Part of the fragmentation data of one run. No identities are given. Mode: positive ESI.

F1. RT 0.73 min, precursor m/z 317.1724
INTENSE [over 30%]	261.1092 317.1725
MODERATE [5 to 30%]	52.9916 120.9799 135.9287 215.0219 266.9118
FAINT [up to 5%]	75.0888 99.9603

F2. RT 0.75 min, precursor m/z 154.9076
INTENSE [over 30%]	76.9276 79.0209 154.9073
MODERATE [5 to 30%]	61.0110 73.0762 74.9306 78.0131 81.0166 92.9006 124.9365 150.9510 152.9471
FAINT [up to 5%]	62.9903 63.9979 90.9480 125.0359 131.9744

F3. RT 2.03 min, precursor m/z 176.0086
INTENSE [over 30%]	116.0049 125.0102
MODERATE [5 to 30%]	106.9992 146.0067
FAINT [up to 5%]	95.0082 137.0285

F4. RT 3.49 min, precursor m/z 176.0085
INTENSE [over 30%]	116.0050 125.0103
MODERATE [5 to 30%]	106.9993 146.0068
FAINT [up to 5%]	95.0086

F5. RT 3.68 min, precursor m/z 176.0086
INTENSE [over 30%]	116.0049 125.0102
MODERATE [5 to 30%]	146.0065
FAINT [up to 5%]	95.0087 106.9992

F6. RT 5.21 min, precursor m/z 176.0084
INTENSE [over 30%]	116.0047 125.0101
MODERATE [5 to 30%]	106.9992 146.0063
FAINT [up to 5%]	137.0286

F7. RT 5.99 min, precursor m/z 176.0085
INTENSE [over 30%]	116.0049 125.0102
MODERATE [5 to 30%]	106.9989 146.0070
FAINT [up to 5%]	95.0088

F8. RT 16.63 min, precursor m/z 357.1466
INTENSE [over 30%]	357.1452
MODERATE [5 to 30%]	60.9838 74.1025 91.0572 99.8667 245.8058 247.2606 313.2928

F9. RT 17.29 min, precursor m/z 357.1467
INTENSE [over 30%]	357.1460
MODERATE [5 to 30%]	91.0571 296.2936
FAINT [up to 5%]	50.9481 52.0665 52.9199 79.0371 80.0814 81.9156 85.9360 90.9816 190.7700 212.8652 273.1642 278.2304 293.1697 297.7443 310.8998 351.1036

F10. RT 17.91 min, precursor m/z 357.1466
INTENSE [over 30%]	357.1461
FAINT [up to 5%]	55.0546 78.0005 91.0572 105.9749 169.2157 227.1099 280.2742 288.7555 315.2874 349.1855

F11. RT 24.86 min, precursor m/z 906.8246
INTENSE [over 30%]	226.9509
MODERATE [5 to 30%]	90.9762 158.9637
FAINT [up to 5%]	362.9249

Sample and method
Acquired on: LTQ Orbitrap Elite
Sample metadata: material: palytoxin standard; run type: standard
Title: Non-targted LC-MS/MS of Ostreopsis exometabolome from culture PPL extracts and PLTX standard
